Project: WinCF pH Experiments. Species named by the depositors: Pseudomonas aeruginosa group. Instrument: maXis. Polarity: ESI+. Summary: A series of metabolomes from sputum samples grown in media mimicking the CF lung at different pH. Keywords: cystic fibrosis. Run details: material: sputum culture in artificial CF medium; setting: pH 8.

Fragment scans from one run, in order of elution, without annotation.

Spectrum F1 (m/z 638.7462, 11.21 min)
[250.3065,159] | [252.3186,238] | [264.3250,999]
[265.2922,89] | [265.3253,176] | [282.3385,300]
[365.3617,84] | [635.7363,87] | [635.8646,147]
[636.7413,134]

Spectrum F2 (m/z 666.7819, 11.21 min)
[211.2513,137] | [247.2888,133] | [252.3194,282]
[264.3255,999] | [265.3283,382] | [282.3409,331]
[283.2350,282] | [369.4389,163] | [510.6675,281]
[511.6776,165]

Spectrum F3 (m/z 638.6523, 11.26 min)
[211.2183,80] | [252.2840,209] | [264.2862,999]
[265.2913,219] | [266.2914,92] | [282.2965,353]
[282.3301,107] | [283.2992,132] | [296.3564,85]
[356.4082,74]

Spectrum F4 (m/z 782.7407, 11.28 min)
[147.0138,253] | [165.0339,152] | [184.1136,999]
[461.4212,150] | [510.6735,258] | [597.6212,167]
[599.6370,178] | [779.7238,185] | [780.7255,277]
[780.9881,271]

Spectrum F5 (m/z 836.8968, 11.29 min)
[132.1459,136] | [133.1310,119] | [184.1246,199]
[466.6631,156] | [482.6666,124] | [510.7077,153]
[511.7087,155] | [511.7912,109] | [538.7428,177]
[836.8983,999]

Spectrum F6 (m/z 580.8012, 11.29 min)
[465.6556,285] | [466.6682,374] | [492.6886,999]
[493.7147,293] | [520.7238,421] | [521.7308,421]
[522.7525,340] | [539.7429,289] | [578.7342,336]
[578.8119,638]

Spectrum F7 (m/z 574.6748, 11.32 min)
[95.1130,76] | [165.1611,80] | [189.2134,87]
[205.1594,69] | [220.1457,70] | [319.3105,74]
[529.6428,82] | [571.1182,78] | [572.7101,76]
[574.6755,999]

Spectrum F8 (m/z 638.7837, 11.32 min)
[109.1283,596] | [121.1348,455] | [211.2599,768]
[247.3062,525] | [300.3698,468] | [341.3990,532]
[510.7014,493] | [538.7424,461] | [635.9066,999]
[636.7855,468]

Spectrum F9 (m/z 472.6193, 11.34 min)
[101.1347,598] | [232.1673,435] | [306.1768,461]
[344.9296,521] | [369.4468,444] | [427.4145,504]
[429.3732,504] | [469.6730,999] | [470.6554,683]
[470.7246,546]

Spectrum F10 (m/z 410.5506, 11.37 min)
[119.1179,737] | [121.1347,466] | [131.1608,440]
[158.1984,999] | [159.2056,491] | [177.2177,457]
[179.9168,491] | [237.2464,440] | [278.2280,601]
[393.2697,635]

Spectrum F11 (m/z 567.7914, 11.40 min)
[102.0943,439] | [464.6545,573] | [510.7069,670]
[511.7217,896] | [520.7311,999] | [521.7257,475]
[536.5705,457] | [565.6421,445] | [565.8081,493]
[567.7932,999]

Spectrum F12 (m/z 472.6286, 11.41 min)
[178.2164,529] | [191.1700,539] | [273.2169,568]
[404.4475,578] | [431.4731,578] | [469.6509,999]
[469.6844,911] | [469.7662,842] | [470.5616,833]
[470.6883,852]

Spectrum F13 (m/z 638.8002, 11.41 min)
[93.8648,375] | [466.6647,500] | [482.6712,379]
[510.7163,513] | [582.7876,428] | [600.7938,312]
[602.7645,312] | [618.8010,366] | [621.7820,361]
[636.7899,999]

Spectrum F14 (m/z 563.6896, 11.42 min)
[166.1475,216] | [189.9706,206] | [279.2803,280]
[293.2576,267] | [478.6765,274] | [506.7206,284]
[510.7101,206] | [520.7393,313] | [548.7065,264]
[563.6937,999]

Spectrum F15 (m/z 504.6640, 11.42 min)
[95.0919,165] | [103.9147,146] | [124.1251,239]
[155.0558,130] | [350.7097,128] | [501.5777,132]
[501.6700,356] | [502.5835,122] | [502.6670,292]
[504.6649,999]

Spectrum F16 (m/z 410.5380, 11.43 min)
[98.1216,164] | [106.0626,193] | [107.0744,151]
[158.1921,999] | [186.2331,166] | [200.1616,177]
[200.2432,164] | [210.1444,151] | [343.3269,166]
[351.8138,169]

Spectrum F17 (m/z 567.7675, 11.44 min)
[113.0895,374] | [175.8139,333] | [187.0787,338]
[273.2461,343] | [282.3467,999] | [507.6892,333]
[510.6832,405] | [521.7104,835] | [564.7831,579]
[567.7624,456]

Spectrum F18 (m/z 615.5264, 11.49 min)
[133.0916,127] | [264.2789,157] | [313.2939,166]
[314.2906,127] | [341.3214,133] | [363.3241,136]
[612.6072,123] | [612.6763,164] | [613.6699,136]
[615.5241,999]

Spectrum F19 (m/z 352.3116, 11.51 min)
[124.0925,135] | [128.0654,111] | [136.1131,121]
[137.0633,105] | [159.1245,141] | [173.1573,145]
[187.1489,155] | [247.2457,131] | [250.1203,115]
[352.3128,999]

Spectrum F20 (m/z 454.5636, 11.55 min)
[121.1241,232] | [141.1826,197] | [198.2499,508]
[210.2550,200] | [226.2859,999] | [230.2797,375]
[258.3118,779] | [282.3533,610] | [443.8535,200]
[449.8924,221]

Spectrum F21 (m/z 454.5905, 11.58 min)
[113.1518,466] | [114.1161,466] | [123.1039,559]
[181.1866,517] | [187.0695,517] | [219.1691,483]
[226.9989,457] | [230.2926,999] | [231.2948,745]
[252.1423,466]

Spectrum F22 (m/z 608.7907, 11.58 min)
[128.1664,284] | [252.3184,288] | [264.3196,728]
[284.3506,999] | [338.3811,308] | [511.6733,345]
[520.6815,954] | [606.6911,419] | [606.8140,411]
[608.7889,448]

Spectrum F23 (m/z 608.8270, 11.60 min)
[125.0999,751] | [492.6785,675] | [495.6897,719]
[520.7200,986] | [521.7182,452] | [538.7331,770]
[590.7618,592] | [606.7402,541] | [606.8433,522]
[608.8332,999]

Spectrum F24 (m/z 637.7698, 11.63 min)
[264.3262,999] | [265.3318,105] | [282.3417,175]
[283.3410,61] | [337.3505,56] | [339.3609,67]
[510.6695,63] | [618.7823,57] | [634.8599,95]
[635.8588,154]

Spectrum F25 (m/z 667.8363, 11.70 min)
[211.2614,480] | [229.2833,308] | [482.6692,265]
[510.7111,722] | [511.7084,999] | [512.7219,316]
[538.7416,265] | [630.7939,812] | [631.8267,316]
[648.8235,293]

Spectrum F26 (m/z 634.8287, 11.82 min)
[107.0888,206] | [221.1767,153] | [252.3107,208]
[254.3205,170] | [262.2985,303] | [264.3134,999]
[265.3205,176] | [282.3261,348] | [510.6578,202]
[634.8263,311]

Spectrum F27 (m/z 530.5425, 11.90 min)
[177.0213,98] | [190.1578,82] | [240.1213,96]
[286.2947,83] | [469.3318,87] | [512.5923,85]
[527.5920,106] | [528.3923,82] | [528.5645,999]
[528.6403,143]

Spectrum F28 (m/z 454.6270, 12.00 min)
[97.1311,731] | [177.2094,577] | [199.2135,659]
[200.2544,999] | [306.2691,598] | [317.2632,690]
[357.3557,721] | [359.4370,876] | [403.0276,659]
[436.6819,618]

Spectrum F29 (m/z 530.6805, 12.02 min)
[45.9946,113] | [118.1235,142] | [121.1045,137]
[149.0679,140] | [166.1445,162] | [433.2178,131]
[460.3961,139] | [528.7003,999] | [528.8224,228]
[530.6798,587]

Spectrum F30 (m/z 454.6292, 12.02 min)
[109.1334,584] | [123.1544,730] | [124.1182,595]
[200.2530,696] | [209.2575,999] | [281.2115,595]
[315.2813,662] | [329.3182,640] | [386.4055,696]
[452.4656,662]

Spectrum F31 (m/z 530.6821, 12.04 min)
[119.0808,139] | [121.0983,137] | [136.1235,125]
[166.1464,119] | [179.1560,127] | [280.3427,131]
[491.5136,117] | [528.7034,999] | [528.7642,123]
[530.6808,918]

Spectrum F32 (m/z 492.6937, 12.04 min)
[132.1379,37] | [138.0952,37] | [264.2754,40]
[293.2097,40] | [294.8597,32] | [333.3723,37]
[447.4362,33] | [447.4755,33] | [490.6810,61]
[492.6938,999]

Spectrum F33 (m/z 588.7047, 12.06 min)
[195.1772,30] | [327.3123,20] | [350.4020,21]
[403.2061,17] | [409.8483,17] | [441.3548,20]
[524.3663,22] | [584.9266,19] | [586.7817,32]
[588.7044,999]

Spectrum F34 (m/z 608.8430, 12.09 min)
[239.1603,368] | [482.6625,527] | [483.6690,450]
[492.6933,637] | [520.7346,999] | [521.7324,423]
[539.7420,500] | [564.7728,395] | [606.8648,439]
[608.8470,516]

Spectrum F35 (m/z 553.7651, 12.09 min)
[465.6585,335] | [492.6947,999] | [506.7128,298]
[508.6931,820] | [509.6893,641] | [510.6955,522]
[511.7142,290] | [520.7219,372] | [534.7168,326]
[550.7812,619]

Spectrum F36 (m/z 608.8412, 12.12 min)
[121.1345,316] | [125.1318,368] | [478.6760,358]
[482.6661,429] | [492.7023,410] | [520.7272,999]
[521.7297,382] | [605.5801,349] | [606.8301,495]
[606.8635,344]

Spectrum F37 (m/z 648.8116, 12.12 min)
[101.0994,316] | [139.1616,243] | [143.1204,230]
[156.1845,200] | [262.3235,203] | [293.2552,340]
[349.3062,223] | [455.2466,236] | [630.7919,226]
[646.8090,999]

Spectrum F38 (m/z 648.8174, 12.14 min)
[58.0159,318] | [96.1179,384] | [144.1198,379]
[150.1703,318] | [197.2506,359] | [211.2622,318]
[422.2134,312] | [482.6737,451] | [589.7003,312]
[646.8230,999]

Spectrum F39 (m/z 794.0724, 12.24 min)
[115.1474,131] | [164.0559,197] | [508.6933,999]
[509.6940,401] | [510.7074,166] | [511.7124,202]
[524.7198,177] | [538.7590,155] | [790.7639,137]
[790.8422,162]

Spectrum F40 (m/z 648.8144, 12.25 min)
[133.1216,246] | [138.1340,201] | [143.1211,186]
[211.2602,261] | [225.0808,183] | [264.2672,186]
[410.4377,214] | [612.7778,183] | [646.8127,999]
[648.8218,230]

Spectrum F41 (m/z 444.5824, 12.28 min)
[110.0990,966] | [148.1297,999] | [164.1605,849]
[172.1468,999] | [173.1290,883] | [231.2767,982]
[259.2724,899] | [337.3137,933] | [374.2733,899]
[401.4182,966]

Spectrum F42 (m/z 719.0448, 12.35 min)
[184.1297,387] | [209.1717,158] | [335.2133,168]
[456.0008,187] | [483.6917,198] | [575.6829,338]
[577.7010,657] | [592.6863,175] | [717.0267,310]
[719.0455,999]

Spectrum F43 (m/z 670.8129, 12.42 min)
[97.1307,143] | [112.1142,116] | [124.1226,381]
[163.1604,118] | [166.1463,154] | [195.1963,150]
[228.1038,118] | [232.2239,126] | [476.2637,122]
[670.8128,999]

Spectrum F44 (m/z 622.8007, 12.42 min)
[116.1088,730] | [250.9340,625] | [492.7010,956]
[510.7071,747] | [511.7143,956] | [520.7393,764]
[604.8079,860] | [619.7789,999] | [620.7756,842]
[622.8090,669]

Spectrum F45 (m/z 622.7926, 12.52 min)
[210.0977,488] | [343.3210,534] | [360.3169,480]
[403.3921,472] | [520.7319,681] | [521.7177,728]
[522.7431,612] | [551.7456,488] | [619.7803,999]
[620.8956,480]

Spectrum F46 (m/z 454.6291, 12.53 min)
[95.1123,797] | [131.1384,891] | [205.2219,905]
[255.2166,756] | [273.3062,729] | [283.7977,999]
[326.2835,729] | [346.9818,905] | [367.2909,702]
[437.6831,905]

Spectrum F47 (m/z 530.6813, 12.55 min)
[122.9978,201] | [123.0838,195] | [124.1205,177]
[143.1874,198] | [203.1540,225] | [252.3070,189]
[315.8324,186] | [485.5146,174] | [528.6970,459]
[530.6829,999]

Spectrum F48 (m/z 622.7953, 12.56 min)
[148.8860,377] | [158.1669,366] | [508.6904,500]
[510.6997,999] | [520.7335,688] | [568.4879,461]
[586.7769,377] | [605.7701,427] | [619.7761,444]
[620.7782,372]

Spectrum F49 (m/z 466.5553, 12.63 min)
[240.2823,70] | [244.2696,33] | [254.2994,38]
[255.2951,28] | [258.3019,46] | [271.2576,28]
[296.3398,40] | [450.5285,55] | [464.3701,30]
[466.5565,999]

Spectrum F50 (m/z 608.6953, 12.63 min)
[254.2924,220] | [264.2773,253] | [282.3272,999]
[283.3300,481] | [284.3078,233] | [324.3686,167]
[482.5454,186] | [520.6046,266] | [521.6040,239]
[608.6947,374]

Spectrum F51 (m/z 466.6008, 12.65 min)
[131.1238,493] | [139.0223,506] | [226.2850,930]
[230.2738,791] | [240.3020,548] | [244.3027,777]
[254.3206,916] | [255.3199,999] | [282.3531,645]
[320.8258,541]

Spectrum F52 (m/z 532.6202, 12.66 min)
[268.2842,153] | [284.3332,496] | [286.3593,148]
[331.2243,156] | [464.5479,158] | [527.6666,156]
[529.6201,161] | [530.6007,227] | [530.6445,307]
[532.6226,999]

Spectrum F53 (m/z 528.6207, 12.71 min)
[135.0218,151] | [198.2444,255] | [254.3206,194]
[255.8236,189] | [285.2038,133] | [286.3417,133]
[287.3599,149] | [525.6556,999] | [526.6564,746]
[528.6215,257]

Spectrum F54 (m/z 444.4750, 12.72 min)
[136.0921,96] | [139.1188,127] | [153.1337,87]
[173.1104,91] | [234.1345,113] | [237.1249,104]
[327.2819,124] | [357.1574,102] | [413.3726,102]
[444.4764,999]

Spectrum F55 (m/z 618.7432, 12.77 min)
[124.1134,249] | [159.1669,215] | [264.3307,999]
[282.3424,182] | [316.2208,140] | [523.7484,176]
[527.5908,140] | [616.7177,307] | [616.7520,161]
[618.7397,635]

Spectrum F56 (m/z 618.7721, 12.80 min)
[199.0532,197] | [280.3501,234] | [291.3105,187]
[298.3047,210] | [311.1134,220] | [428.7532,200]
[484.6572,207] | [564.7829,230] | [615.7971,230]
[618.7710,999]

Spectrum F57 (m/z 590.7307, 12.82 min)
[97.1292,144] | [124.1219,132] | [159.0197,134]
[219.9972,132] | [279.2697,157] | [298.3532,130]
[464.6522,138] | [510.7126,163] | [587.7506,165]
[590.7329,999]

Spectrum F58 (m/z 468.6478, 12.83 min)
[111.1505,48] | [113.1273,53] | [129.1240,50]
[173.1468,54] | [281.2169,53] | [382.4511,51]
[404.0383,56] | [416.4851,48] | [433.5320,52]
[466.6671,999]

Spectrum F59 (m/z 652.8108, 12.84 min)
[101.0894,965] | [116.1135,850] | [158.1011,815]
[434.3049,758] | [461.9695,999] | [483.6709,769]
[511.7101,815] | [536.7295,999] | [538.7405,930]
[560.5964,758]

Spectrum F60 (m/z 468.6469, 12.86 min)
[86.9406,58] | [109.9358,43] | [163.0383,50]
[166.1423,47] | [275.8643,56] | [371.3156,45]
[425.3883,47] | [426.2745,45] | [446.8182,51]
[466.6655,999]

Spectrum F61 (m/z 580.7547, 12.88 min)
[256.3152,703] | [284.3545,343] | [298.3720,326]
[299.3749,412] | [492.6548,999] | [510.6537,369]
[520.6865,575] | [521.6905,369] | [536.6949,343]
[578.6642,347]

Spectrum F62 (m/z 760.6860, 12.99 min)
[184.0968,999] | [185.1005,123] | [522.6674,57]
[758.6548,59] | [760.6848,113]

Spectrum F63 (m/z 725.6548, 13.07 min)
[136.0764,88] | [146.9992,157] | [325.3574,87]
[542.5577,576] | [543.5656,121] | [666.5716,999]
[667.5757,215] | [722.7552,133] | [723.7627,164]
[725.6610,343]

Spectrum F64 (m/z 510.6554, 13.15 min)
[155.0927,61] | [155.1224,64] | [231.0293,70]
[258.3239,171] | [375.1623,77] | [415.2192,63]
[492.6975,74] | [508.6112,65] | [508.6780,233]
[510.6538,999]

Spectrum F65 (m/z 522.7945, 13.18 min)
[159.0296,73] | [180.0880,61] | [184.1691,69]
[227.0447,61] | [293.8820,73] | [318.3242,66]
[319.9937,66] | [385.4124,74] | [507.9022,66]
[522.7939,999]

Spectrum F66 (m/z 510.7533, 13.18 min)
[95.1266,61] | [159.0246,66] | [179.1128,64]
[217.0024,55] | [230.1710,54] | [250.0063,56]
[492.7256,89] | [492.8260,56] | [508.7697,171]
[510.7537,999]

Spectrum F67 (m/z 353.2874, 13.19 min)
[124.1078,274] | [148.1146,386] | [184.1060,550]
[230.1834,999] | [231.1690,135] | [254.1921,130]
[255.1698,197] | [263.2030,130] | [264.3188,212]
[278.2118,144]

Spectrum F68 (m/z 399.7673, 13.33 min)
[184.0737,483] | [232.9357,401] | [319.1932,343]
[321.2110,388] | [331.2139,453] | [337.2047,999]
[339.2198,794] | [340.2244,327] | [357.2337,681]
[371.2624,289]

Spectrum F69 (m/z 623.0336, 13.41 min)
[264.2593,604] | [279.0472,572] | [290.9260,483]
[348.9465,620] | [349.0988,451] | [415.9847,652]
[464.8710,467] | [466.9263,572] | [490.8021,451]
[540.0060,999]

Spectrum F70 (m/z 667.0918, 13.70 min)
[135.0075,161] | [380.9129,116] | [387.9987,127]
[388.8371,121] | [445.3315,118] | [469.0207,118]
[561.8994,129] | [609.7880,121] | [622.0293,999]
[623.0554,211]

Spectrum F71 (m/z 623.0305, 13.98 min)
[130.0895,126] | [408.7832,130] | [411.9823,124]
[455.9968,146] | [477.9868,308] | [540.0029,391]
[541.0094,126] | [558.0144,186] | [586.1935,157]
[623.0286,999]
